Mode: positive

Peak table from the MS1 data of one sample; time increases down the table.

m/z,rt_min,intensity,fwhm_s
526.535,15.53,2.2e1,7
540.567,15.53,2.1e1,5
678.697,15.53,1.6e1,4
558.506,15.53,1.5e1,4
284.917,15.54,3.4e1,16
554.565,15.54,3.4e1,9
522.506,15.54,3.1e1,5
498.501,15.54,2.1e1,7
182.193,15.54,1.3e1,7
594.613,15.55,3.4e1,6
574.557,15.55,2.9e1,4
579.565,15.55,2.5e1,3
494.472,15.55,2.0e1,4
652.687,15.55,1.8e1,4
658.642,15.55,1.5e1,5
646.632,15.56,2.2e1,3
577.562,15.56,1.8e1,3
619.602,15.56,1.5e1,6
575.528,15.56,1.3e1,4
147.939,15.56,8.8e0,3
115.967,15.57,2.9e1,13
596.613,15.57,2.7e1,4
247.887,15.57,1.0e1,3
112.969,15.57,7.5e0,3
109.522,15.57,6.1e0,6
145.957,15.58,2.7e1,9
546.514,15.58,1.9e1,5
615.555,15.58,1.5e1,5
928.247,15.58,1.3e1,5
700.665,15.58,1.2e1,3
468.460,15.58,1.0e1,5
564.552,15.59,3.7e1,7
536.523,15.59,3.1e1,5
522.513,15.59,2.8e1,9
650.658,15.59,2.5e1,3
547.506,15.59,1.2e1,10
492.459,15.59,1.0e1,3
157.079,15.59,1.0e1,4
570.601,15.59,1.9e1,5
649.644,15.59,1.8e1,6
572.527,15.59,1.5e1,4
140.965,15.59,1.2e1,6
570.453,15.59,1.2e1,7
548.531,15.60,3.6e1,14
524.515,15.60,3.0e1,6
691.692,15.60,1.2e1,3
113.965,15.60,1.0e1,4
113.514,15.60,9.7e0,4
454.446,15.60,9.2e0,6
102.092,15.60,8.1e0,8
102.512,15.60,7.6e0,5
695.697,15.60,7.1e0,4
604.596,15.61,3.6e1,7
646.632,15.61,1.9e1,4
589.546,15.61,1.6e1,6
532.494,15.61,1.6e1,5
551.550,15.61,1.4e1,4
716.196,15.61,1.1e1,5
666.725,15.61,1.0e1,5
655.623,15.61,9.1e0,5
580.593,15.62,3.2e1,3
622.621,15.62,3.0e1,4
662.659,15.62,2.6e1,8
593.587,15.62,2.6e1,2
644.631,15.62,2.1e1,7
628.601,15.62,1.4e1,5
610.646,15.63,2.1e1,5
553.566,15.63,1.9e1,4
167.990,15.63,1.7e1,4
561.544,15.63,1.2e1,4
583.584,15.63,1.1e1,4
692.701,15.63,1.1e1,5
113.518,15.63,9.1e0,4
594.603,15.64,3.1e1,6
512.530,15.64,2.3e1,6
588.568,15.64,2.2e1,3
508.490,15.64,2.2e1,10
136.024,15.64,1.3e1,3
112.088,15.64,1.2e1,4
101.970,15.64,1.0e1,5
550.543,15.64,3.6e1,10
606.603,15.64,3.2e1,6
616.590,15.64,2.7e1,5
663.660,15.64,2.3e1,5
511.501,15.64,1.5e1,6
149.936,15.64,1.1e1,5
105.960,15.64,8.1e0,7
142.996,15.65,2.1e1,5
686.665,15.65,2.0e1,4
600.556,15.65,1.7e1,6
671.624,15.65,1.0e1,5
658.626,15.66,2.6e1,5
638.668,15.66,2.1e1,7
637.658,15.66,1.9e1,5
507.471,15.66,8.1e0,5
146.983,15.67,2.7e1,10
525.521,15.67,1.8e1,3
215.129,15.67,8.2e0,3
125.974,15.67,7.1e0,3
732.700,15.67,6.1e0,4
562.542,15.68,3.6e1,9
522.503,15.68,2.9e1,5
574.525,15.68,2.5e1,8
508.499,15.68,1.9e1,5
114.021,15.68,1.6e1,5
684.646,15.68,1.4e1,4
494.816,15.68,1.0e1,3
534.509,15.69,3.0e1,10
518.487,15.69,1.2e1,3
492.463,15.69,1.1e1,4
618.615,15.69,3.5e1,5
648.654,15.69,2.7e1,6
591.561,15.69,2.1e1,5
541.546,15.69,1.3e1,5
102.508,15.69,8.1e0,4
124.976,15.69,6.1e0,5
510.514,15.70,2.9e1,5
596.609,15.70,2.8e1,4
645.622,15.70,1.9e1,6
700.640,15.70,1.1e1,5
138.981,15.71,2.1e1,6
101.013,15.71,1.9e1,12
606.604,15.72,3.7e1,3
764.457,15.72,2.3e1,3
572.508,15.72,1.4e1,5
223.994,15.73,3.7e1,7
660.640,15.73,2.6e1,11
539.546,15.73,2.3e1,12
102.132,15.73,2.1e1,9
619.596,15.73,2.1e1,5
520.492,15.73,1.9e1,4
927.235,15.73,1.7e1,5
273.179,15.73,1.7e1,11
608.620,15.74,3.7e1,10
604.597,15.74,3.0e1,6
563.534,15.74,2.2e1,7
656.626,15.74,1.5e1,2
587.535,15.74,1.3e1,5
101.967,15.74,9.7e0,6
559.507,15.74,8.1e0,4
554.572,15.75,3.8e1,12
536.514,15.75,3.0e1,5
662.662,15.75,2.9e1,7
595.613,15.75,2.7e1,6
638.652,15.75,2.6e1,6
648.641,15.75,2.2e1,5
666.699,15.75,1.8e1,3
629.544,15.75,8.1e0,5
695.712,15.75,7.1e0,5
103.959,15.76,1.9e1,4
550.544,15.77,3.7e1,4
560.531,15.77,2.2e1,7
149.023,15.77,1.7e1,5
102.508,15.77,7.1e0,4
624.653,15.78,2.8e1,3
600.542,15.78,1.8e1,6
625.629,15.78,1.6e1,6
114.017,15.78,1.2e1,14
744.743,15.78,1.0e1,5
574.544,15.79,2.9e1,11
100.014,15.79,2.6e1,17
688.675,15.79,2.3e1,3
658.640,15.79,2.1e1,4
693.700,15.79,1.0e1,4
136.027,15.79,1.0e1,8
178.992,15.79,5.1e0,6
604.582,15.80,3.6e1,13
588.572,15.80,2.5e1,3
115.965,15.80,2.2e1,6
668.623,15.80,1.8e1,5
532.489,15.80,1.7e1,6
713.679,15.80,7.1e0,9
538.539,15.81,3.8e1,8
606.595,15.81,3.5e1,5
661.640,15.81,2.4e1,12
633.622,15.81,2.2e1,8
549.522,15.81,1.9e1,7
165.991,15.81,1.6e1,5
615.573,15.81,1.6e1,3
525.545,15.81,1.6e1,4
507.288,15.81,1.6e1,4
570.596,15.81,1.5e1,4
511.517,15.81,1.2e1,4
493.455,15.81,7.1e0,6
494.468,15.82,1.5e1,8
183.966,15.82,9.4e0,3
256.926,15.82,7.1e0,4
645.633,15.83,1.6e1,5
686.640,15.83,1.5e1,5
675.674,15.83,1.3e1,3
528.552,15.83,1.2e1,5
711.665,15.83,8.1e0,3
545.489,15.83,6.1e0,4
679.672,15.84,1.3e1,5
241.896,15.84,1.0e1,3
100.961,15.84,9.1e0,13
701.692,15.84,7.4e0,3
524.529,15.85,3.7e1,5
644.625,15.85,2.3e1,6
607.594,15.85,2.1e1,8
581.571,15.85,2.0e1,5
529.452,15.85,9.1e0,6
707.737,15.85,8.1e0,3
710.685,15.85,8.0e0,9
562.542,15.86,3.5e1,6
702.690,15.86,1.9e1,5
110.020,15.86,1.0e1,6
229.140,15.86,8.1e0,5
606.609,15.86,3.6e1,8
554.563,15.86,3.4e1,8
611.644,15.86,1.6e1,5
542.576,15.86,1.3e1,6
546.502,15.87,1.9e1,3
571.504,15.87,1.1e1,7
185.112,15.87,6.2e0,4
117.960,15.87,6.1e0,4
621.620,15.88,2.4e1,10
551.535,15.88,1.7e1,3
601.553,15.88,1.6e1,4
584.498,15.88,1.2e1,3
236.164,15.88,5.1e0,4
660.649,15.89,2.6e1,7
586.543,15.89,2.4e1,7
577.572,15.89,2.3e1,2
642.603,15.89,1.9e1,7
637.665,15.89,1.8e1,5
730.713,15.89,1.4e1,4
682.695,15.89,1.1e1,5
613.544,15.89,1.0e1,3
588.550,15.90,3.4e1,8
602.572,15.90,2.3e1,5
680.714,15.90,2.2e1,5
105.957,15.90,1.4e1,4
683.628,15.90,1.3e1,4
506.465,15.90,1.2e1,4
653.675,15.90,1.0e1,5
701.714,15.90,8.1e0,4
567.571,15.91,3.2e1,5
102.131,15.91,2.2e1,2
528.560,15.91,1.6e1,7
523.493,15.91,1.1e1,4
620.615,15.92,3.8e1,15
608.623,15.92,3.6e1,10
634.638,15.92,3.5e1,7
632.620,15.92,3.1e1,11
630.599,15.92,3.1e1,7
563.532,15.92,2.3e1,5
716.719,15.92,1.9e1,3
492.463,15.92,9.1e0,4
607.608,15.93,2.9e1,12
510.506,15.93,2.4e1,5
715.201,15.93,2.4e1,5
589.563,15.93,2.0e1,5
593.593,15.94,2.6e1,7
577.544,15.94,2.4e1,5
285.302,15.94,2.0e1,4
498.500,15.94,1.8e1,9
140.967,15.94,1.1e1,6
507.275,15.94,9.1e0,4
458.483,15.94,4.1e0,4
596.625,15.95,2.8e1,4
523.510,15.95,2.2e1,6
494.472,15.95,1.3e1,7
170.098,15.95,1.3e1,5
678.672,15.96,2.9e1,5
666.698,15.96,2.3e1,5
692.694,15.96,1.8e1,5
115.966,15.96,1.1e1,5
638.651,15.97,3.2e1,4
182.192,15.97,1.9e1,10
670.633,15.97,1.7e1,10
928.253,15.97,1.3e1,6
136.021,15.97,1.1e1,2
149.934,15.97,8.6e0,7
137.973,15.97,7.1e0,6
780.766,15.97,6.4e0,3
538.541,15.97,3.7e1,4
223.994,15.97,2.6e1,6
643.615,15.97,1.8e1,7
541.556,15.97,1.3e1,3
690.694,15.98,2.7e1,4
522.498,15.98,2.3e1,3
583.610,15.98,1.8e1,5
677.685,15.98,1.4e1,3
587.541,15.98,1.3e1,4
701.686,15.98,1.0e1,2
648.653,15.99,3.5e1,3
629.582,15.99,1.6e1,4
615.573,15.99,1.5e1,6
110.018,15.99,1.2e1,4
616.586,16.00,2.9e1,5
636.664,16.00,2.8e1,4
588.544,16.00,2.7e1,3
584.598,16.00,2.3e1,4
569.597,16.00,1.6e1,7
101.011,16.00,1.2e1,4
149.029,16.00,1.1e1,5
585.515,16.00,8.1e0,5
406.340,16.01,2.6e1,7
660.659,16.01,2.6e1,5
102.129,16.01,2.1e1,8
688.668,16.01,1.9e1,5
612.529,16.01,9.6e0,5
714.695,16.01,9.1e0,4
808.699,16.01,4.1e0,5
142.993,16.02,1.8e1,4
293.292,16.02,1.5e1,5
673.660,16.02,9.1e0,6
101.965,16.02,5.1e0,4
182.970,16.02,3.0e1,3
649.654,16.02,2.5e1,4
633.623,16.02,2.2e1,5
758.728,16.02,1.1e1,3
550.539,16.03,3.6e1,9
617.587,16.04,1.4e1,4
716.697,16.04,1.4e1,3
599.531,16.04,1.2e1,5
138.977,16.04,1.0e1,5
466.455,16.04,8.4e0,4
100.959,16.04,6.1e0,4
610.640,16.05,3.3e1,6
602.563,16.05,2.8e1,2
413.279,16.05,2.2e1,5
484.493,16.05,1.1e1,5
733.732,16.05,6.1e0,3
644.631,16.06,2.7e1,4
524.522,16.06,2.7e1,4
626.659,16.06,1.9e1,5
581.590,16.07,2.8e1,4
646.627,16.07,2.8e1,6
676.664,16.07,2.5e1,3
547.501,16.07,1.4e1,4
570.455,16.07,1.2e1,5
241.885,16.07,8.1e0,5
146.984,16.08,3.2e1,13
638.667,16.08,2.9e1,4
660.660,16.08,2.4e1,3
591.576,16.08,2.3e1,7
583.595,16.08,2.0e1,4
229.149,16.08,8.1e0,6
603.560,16.08,1.9e1,5
480.455,16.08,1.6e1,2
639.199,16.08,7.1e0,4
582.602,16.09,3.7e1,3
538.535,16.09,3.5e1,5
223.993,16.09,2.6e1,6
575.533,16.09,2.3e1,5
649.642,16.09,2.1e1,4
571.472,16.09,1.1e1,5
665.648,16.10,1.6e1,6
690.682,16.11,3.7e1,4
526.538,16.11,2.7e1,8
141.959,16.11,2.6e1,4
523.507,16.11,1.1e1,4
648.651,16.12,3.6e1,12
141.002,16.12,2.9e1,3
141.986,16.12,2.9e1,9
510.502,16.12,2.7e1,6
102.133,16.12,2.4e1,6
563.540,16.12,2.1e1,6
532.488,16.12,1.8e1,4
659.617,16.12,1.8e1,4
215.127,16.12,1.0e1,5
607.594,16.13,2.7e1,7
715.196,16.13,1.8e1,3
614.562,16.13,2.8e1,5
674.673,16.13,2.3e1,5
536.522,16.14,3.4e1,23
688.677,16.14,2.7e1,4
508.497,16.14,2.0e1,4
513.532,16.14,1.6e1,5
585.520,16.14,1.2e1,5
729.687,16.14,1.0e1,3
650.655,16.15,3.2e1,8
644.616,16.15,2.7e1,13
663.654,16.15,2.1e1,12
539.528,16.15,1.9e1,5
522.512,16.15,1.8e1,3
514.532,16.15,1.8e1,6
113.016,16.15,1.6e1,4
537.516,16.15,1.4e1,3
124.089,16.15,1.2e1,7
590.567,16.16,3.8e1,11
621.608,16.16,2.8e1,3
581.582,16.16,2.7e1,7
157.086,16.16,1.4e1,7
597.522,16.16,9.1e0,4
543.457,16.16,6.1e0,2
582.588,16.17,3.5e1,6
646.622,16.17,3.1e1,10
652.678,16.17,2.2e1,5
677.680,16.17,2.0e1,6
129.990,16.17,7.1e0,3
565.551,16.18,2.5e1,13
310.318,16.18,2.2e1,4
391.290,16.18,1.8e1,4
738.738,16.18,1.0e1,4
112.090,16.18,1.0e1,3
115.963,16.18,8.1e0,3
616.587,16.19,3.0e1,6
